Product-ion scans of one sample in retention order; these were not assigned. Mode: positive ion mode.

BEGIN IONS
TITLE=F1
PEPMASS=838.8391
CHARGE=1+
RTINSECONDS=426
226.9516 100
158.9642 47
90.9772 45
362.9254 14
74.0972 11
294.9402 5
303.3383 5
END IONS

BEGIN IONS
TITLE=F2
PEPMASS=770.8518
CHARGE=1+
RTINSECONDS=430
226.9516 100
90.9772 61
158.9642 60
362.9263 12
217.8989 12
END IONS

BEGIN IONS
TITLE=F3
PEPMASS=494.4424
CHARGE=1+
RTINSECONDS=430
74.0971 100
57.0705 15
303.3155 8
303.3480 8
192.8881 7
231.7577 6
270.3177 6
END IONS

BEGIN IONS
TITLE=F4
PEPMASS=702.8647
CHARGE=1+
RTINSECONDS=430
226.9517 100
90.9772 70
158.9642 60
362.9243 4
303.3349 4
END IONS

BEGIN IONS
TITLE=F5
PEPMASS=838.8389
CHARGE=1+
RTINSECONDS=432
226.9517 100
158.9642 52
90.9772 46
362.9260 16
74.0971 11
294.9388 8
430.9145 7
END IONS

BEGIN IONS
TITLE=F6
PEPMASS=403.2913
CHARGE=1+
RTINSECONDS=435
74.0971 100
80.9485 14
82.9455 10
183.1615 7
90.9768 7
129.9878 5
185.1596 4
147.1856 4
END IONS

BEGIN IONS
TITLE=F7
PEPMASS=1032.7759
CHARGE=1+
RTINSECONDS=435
226.9520 100
216.9228 57
90.9774 40
158.9641 36
420.8871 29
352.8974 28
80.9482 21
362.9253 14
488.8795 7
389.0696 6
459.4422 6
132.0518 6
440.2915 6
86.0008 5
END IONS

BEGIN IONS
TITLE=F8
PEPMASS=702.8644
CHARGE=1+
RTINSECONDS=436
226.9517 100
90.9772 74
158.9643 66
362.9251 6
END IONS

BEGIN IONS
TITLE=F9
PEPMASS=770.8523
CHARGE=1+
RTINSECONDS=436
226.9517 100
158.9643 65
90.9772 61
362.9266 9
294.9388 5
303.3425 5
END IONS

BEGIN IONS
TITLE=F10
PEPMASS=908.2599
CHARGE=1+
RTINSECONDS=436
91.0579 100
239.0954 54
167.0557 50
73.0475 45
359.0294 42
299.0635 35
226.9521 30
225.0430 28
361.0251 23
285.0096 22
301.0590 19
355.0706 18
300.0620 16
303.3213 16
END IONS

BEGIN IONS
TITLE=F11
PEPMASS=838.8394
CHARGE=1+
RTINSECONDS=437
226.9517 100
158.9642 50
90.9773 45
362.9266 17
74.0972 13
294.9388 5
430.9123 5
END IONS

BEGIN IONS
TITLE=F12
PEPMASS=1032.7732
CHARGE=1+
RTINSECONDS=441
226.9515 100
216.9229 61
158.9642 45
90.9772 41
352.8964 26
420.8841 25
80.9484 19
303.3350 16
430.9162 11
362.9282 9
739.7405 6
712.6414 6
383.0610 6
386.3240 6
END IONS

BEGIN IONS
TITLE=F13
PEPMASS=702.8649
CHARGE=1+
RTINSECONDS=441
226.9517 100
90.9772 69
158.9643 60
362.9242 5
END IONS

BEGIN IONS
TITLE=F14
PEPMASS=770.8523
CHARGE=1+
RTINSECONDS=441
226.9517 100
90.9772 55
158.9642 52
362.9268 12
303.3232 5
END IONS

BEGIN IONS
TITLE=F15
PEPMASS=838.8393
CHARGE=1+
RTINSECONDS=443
226.9516 100
158.9643 48
90.9772 46
362.9267 20
74.0970 8
430.9136 5
END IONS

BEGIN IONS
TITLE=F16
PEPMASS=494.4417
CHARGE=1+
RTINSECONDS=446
74.0971 100
57.0706 15
288.7264 6
416.2807 5
144.8865 5
67.8978 5
56.8974 5
END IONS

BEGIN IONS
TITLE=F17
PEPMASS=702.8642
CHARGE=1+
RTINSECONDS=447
226.9515 100
90.9772 68
158.9641 59
362.9274 5
END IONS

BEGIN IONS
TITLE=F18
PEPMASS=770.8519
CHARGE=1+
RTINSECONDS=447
226.9516 100
90.9772 58
158.9642 57
362.9267 12
220.0171 6
END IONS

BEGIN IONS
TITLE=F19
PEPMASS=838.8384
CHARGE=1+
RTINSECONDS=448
226.9516 100
158.9642 48
90.9772 46
362.9263 20
74.0972 10
294.9380 5
430.9139 5
END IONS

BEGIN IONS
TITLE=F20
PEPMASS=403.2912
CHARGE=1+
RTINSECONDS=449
74.0971 100
80.9484 16
90.9772 12
82.9455 11
183.1625 9
303.3104 8
303.3496 7
62.9826 5
346.8445 4
216.9233 4
178.0475 4
END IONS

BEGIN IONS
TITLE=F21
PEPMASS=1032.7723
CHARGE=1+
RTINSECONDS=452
226.9515 100
216.9229 62
90.9772 50
158.9640 44
352.8979 34
420.8860 33
80.9485 23
362.9254 18
430.9138 8
488.8701 7
129.9871 6
294.9398 6
995.9640 6
284.9082 5
END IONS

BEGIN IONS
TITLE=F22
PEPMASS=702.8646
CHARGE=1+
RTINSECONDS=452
226.9517 100
90.9772 67
158.9643 62
362.9261 5
END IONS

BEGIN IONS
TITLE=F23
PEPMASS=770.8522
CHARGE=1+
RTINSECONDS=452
226.9516 100
90.9772 61
158.9642 55
362.9269 10
294.9377 4
END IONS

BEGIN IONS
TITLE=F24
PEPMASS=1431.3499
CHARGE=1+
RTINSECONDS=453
1431.3479 100
226.9522 14
216.9232 11
158.9646 6
159.0338 4
420.8856 3
303.3264 3
352.9005 3
342.8693 2
430.9146 2
274.8818 2
343.3487 2
821.5483 2
868.1662 2
END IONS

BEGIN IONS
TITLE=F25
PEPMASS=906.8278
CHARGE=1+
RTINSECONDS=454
226.9516 100
158.9642 51
90.9772 47
362.9265 21
430.9141 9
294.9392 6
END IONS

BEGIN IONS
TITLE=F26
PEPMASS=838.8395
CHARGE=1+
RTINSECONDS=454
226.9515 100
158.9642 51
90.9772 48
362.9265 19
430.9137 6
294.9391 5
END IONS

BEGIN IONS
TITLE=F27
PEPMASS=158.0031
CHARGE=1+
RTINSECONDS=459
125.0027 100
97.0081 32
106.9923 26
78.9977 11
148.0186 9
END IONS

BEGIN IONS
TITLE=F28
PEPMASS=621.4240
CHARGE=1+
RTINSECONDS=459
74.0971 100
183.1626 55
219.8611 17
185.1586 14
147.1861 11
280.7866 5
END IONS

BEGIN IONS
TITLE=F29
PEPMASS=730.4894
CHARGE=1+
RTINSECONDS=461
74.0971 100
183.1623 89
185.1595 18
147.1854 11
487.4672 4
END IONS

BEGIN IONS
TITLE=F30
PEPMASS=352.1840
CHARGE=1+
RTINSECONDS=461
74.0971 100
132.0552 52
134.0522 19
96.0787 15
303.3365 10
329.0777 9
80.9481 8
285.0916 7
329.1783 6
END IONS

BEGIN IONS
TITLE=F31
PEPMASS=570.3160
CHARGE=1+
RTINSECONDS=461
132.0553 100
74.0971 48
134.0522 22
183.1631 10
96.0788 9
205.1446 6
80.9487 6
378.4166 6
96.8694 5
496.0838 5
95.0810 5
52.0365 4
END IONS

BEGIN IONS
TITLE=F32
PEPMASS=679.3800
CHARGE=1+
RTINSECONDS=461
132.0552 100
74.0971 73
217.7761 39
183.1623 20
205.1439 19
134.0520 17
96.0791 13
352.1819 11
241.1213 11
350.1890 8
303.3214 7
243.1182 6
250.7314 5
END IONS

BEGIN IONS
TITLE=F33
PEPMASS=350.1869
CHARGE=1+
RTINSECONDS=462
74.0971 100
132.0554 54
96.0787 18
303.3380 10
331.0463 5
69.0147 5
END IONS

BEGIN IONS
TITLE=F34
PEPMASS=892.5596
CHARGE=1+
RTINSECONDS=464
183.1625 100
74.0970 67
401.2938 25
147.1854 18
185.1596 14
403.2904 14
303.3315 9
292.2279 5
882.1494 5
81.0926 5
519.8398 5
303.2148 5
413.1050 4
446.8921 4
END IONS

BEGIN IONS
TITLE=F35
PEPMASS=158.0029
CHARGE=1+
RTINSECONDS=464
125.0028 100
97.0081 32
106.9924 29
78.9976 11
148.0187 6
END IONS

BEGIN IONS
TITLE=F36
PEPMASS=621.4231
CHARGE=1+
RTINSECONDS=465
74.0971 100
183.1624 53
185.1594 12
147.1856 9
END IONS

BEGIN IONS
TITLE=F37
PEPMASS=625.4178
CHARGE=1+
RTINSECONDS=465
74.0971 100
185.1595 32
183.1625 23
147.1855 7
END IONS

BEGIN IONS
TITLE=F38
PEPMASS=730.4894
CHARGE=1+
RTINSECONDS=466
74.0971 100
183.1624 86
185.1593 17
147.1857 13
292.2283 4
END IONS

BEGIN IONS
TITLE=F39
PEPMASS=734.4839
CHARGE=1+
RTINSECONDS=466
74.0971 100
183.1625 54
185.1594 49
147.1857 15
END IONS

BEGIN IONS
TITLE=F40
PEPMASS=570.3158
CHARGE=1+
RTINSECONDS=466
132.0551 100
74.0971 76
134.0523 26
96.0787 13
303.3308 13
183.1623 12
205.1448 11
147.1854 4
END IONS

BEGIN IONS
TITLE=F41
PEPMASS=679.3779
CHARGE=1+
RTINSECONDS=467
132.0553 100
74.0971 58
183.1629 20
205.1444 18
134.0520 14
241.1210 9
96.0789 9
352.1823 8
350.1877 7
147.1869 5
185.1597 5
303.3101 5
243.1189 5
END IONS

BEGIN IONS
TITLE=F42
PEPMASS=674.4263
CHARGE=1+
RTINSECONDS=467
74.0971 100
183.1624 87
185.1595 19
147.1857 15
303.3224 5
END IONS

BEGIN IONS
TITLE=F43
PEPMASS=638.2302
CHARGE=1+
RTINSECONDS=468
74.0971 100
183.1626 11
303.3135 6
218.0773 5
72.9676 5
80.9510 4
END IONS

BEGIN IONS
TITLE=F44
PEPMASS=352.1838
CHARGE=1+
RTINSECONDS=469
74.0971 100
132.0553 41
134.0519 22
96.0785 18
77.0362 6
53.9690 6
END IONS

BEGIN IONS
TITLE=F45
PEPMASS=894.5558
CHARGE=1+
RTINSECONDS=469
183.1624 100
74.0971 77
185.1595 30
403.2913 21
147.1859 15
401.2935 12
292.2269 6
405.2881 5
303.3278 5
END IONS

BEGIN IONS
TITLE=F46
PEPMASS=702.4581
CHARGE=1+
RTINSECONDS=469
74.0971 100
183.1625 85
185.1595 18
303.3351 12
147.1857 10
486.0361 6
568.4136 6
108.0327 6
561.4787 6
END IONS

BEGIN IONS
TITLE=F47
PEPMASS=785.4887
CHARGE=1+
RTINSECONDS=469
74.0971 100
183.1623 87
185.1591 39
147.1858 15
403.2900 11
401.2928 8
294.2230 6
741.2171 4
660.5303 4
566.0385 4
END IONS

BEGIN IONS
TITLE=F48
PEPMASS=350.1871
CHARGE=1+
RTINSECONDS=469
74.0971 100
132.0554 62
96.0790 17
120.0292 7
327.3093 7
148.0764 6
251.2939 6
END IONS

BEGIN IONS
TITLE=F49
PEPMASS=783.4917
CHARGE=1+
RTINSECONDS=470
183.1624 100
74.0971 92
185.1593 20
147.1859 16
401.2931 13
403.2914 6
292.2292 6
393.4242 5
304.7335 4
END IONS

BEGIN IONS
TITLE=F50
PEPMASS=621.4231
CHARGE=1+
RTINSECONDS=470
74.0971 100
183.1624 48
185.1595 12
147.1857 9
END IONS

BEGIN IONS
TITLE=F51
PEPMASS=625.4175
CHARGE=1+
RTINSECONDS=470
74.0971 100
185.1594 37
183.1626 27
147.1857 10
218.2670 5
END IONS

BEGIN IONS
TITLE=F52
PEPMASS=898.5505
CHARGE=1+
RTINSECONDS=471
74.0971 100
183.1624 77
185.1591 65
147.1855 22
405.2870 21
403.2900 16
294.2258 8
186.1632 7
75.1004 7
330.0710 6
303.3167 6
223.9140 5
END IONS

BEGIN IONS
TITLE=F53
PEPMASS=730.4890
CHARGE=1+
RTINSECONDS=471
74.0971 100
183.1624 90
185.1594 18
147.1856 13
292.2281 5
END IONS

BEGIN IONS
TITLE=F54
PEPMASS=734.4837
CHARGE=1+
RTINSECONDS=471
74.0971 100
183.1624 51
185.1594 49
147.1856 14
END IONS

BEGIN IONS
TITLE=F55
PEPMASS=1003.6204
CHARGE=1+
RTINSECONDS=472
183.1623 100
74.0971 64
185.1595 27
401.2940 27
403.2901 23
147.1853 14
292.2282 10
294.2253 6
544.2970 5
604.6025 4
END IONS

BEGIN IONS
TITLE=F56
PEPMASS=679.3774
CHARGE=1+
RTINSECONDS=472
132.0553 100
74.0970 60
134.0520 22
183.1626 20
205.1437 14
241.1211 14
185.1592 9
96.0788 8
352.1825 8
350.1874 8
243.1173 5
147.1863 4
217.9711 4
END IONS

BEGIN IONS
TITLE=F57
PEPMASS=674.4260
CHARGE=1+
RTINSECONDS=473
74.0971 100
183.1624 88
185.1593 19
147.1857 16
END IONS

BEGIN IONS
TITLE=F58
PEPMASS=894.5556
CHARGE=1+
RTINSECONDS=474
183.1624 100
74.0971 85
185.1594 38
403.2913 23
147.1857 17
401.2936 15
292.2282 7
294.2247 5
220.0941 5
405.2876 5
END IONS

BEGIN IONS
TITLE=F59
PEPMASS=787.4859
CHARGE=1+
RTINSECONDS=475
74.0970 100
183.1624 62
185.1596 45
147.1853 16
403.2937 7
END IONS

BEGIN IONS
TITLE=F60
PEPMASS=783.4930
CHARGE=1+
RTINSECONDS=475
183.1623 100
74.0970 90
185.1595 16
147.1860 15
292.2268 9
401.2931 9
403.2914 7
303.3188 6
294.2246 4
END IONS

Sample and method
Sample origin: Bacillus subtilis
Treatment: sulfadimethoxine
Title: ChemProp2-Xenobiotic Metabolism
Tags: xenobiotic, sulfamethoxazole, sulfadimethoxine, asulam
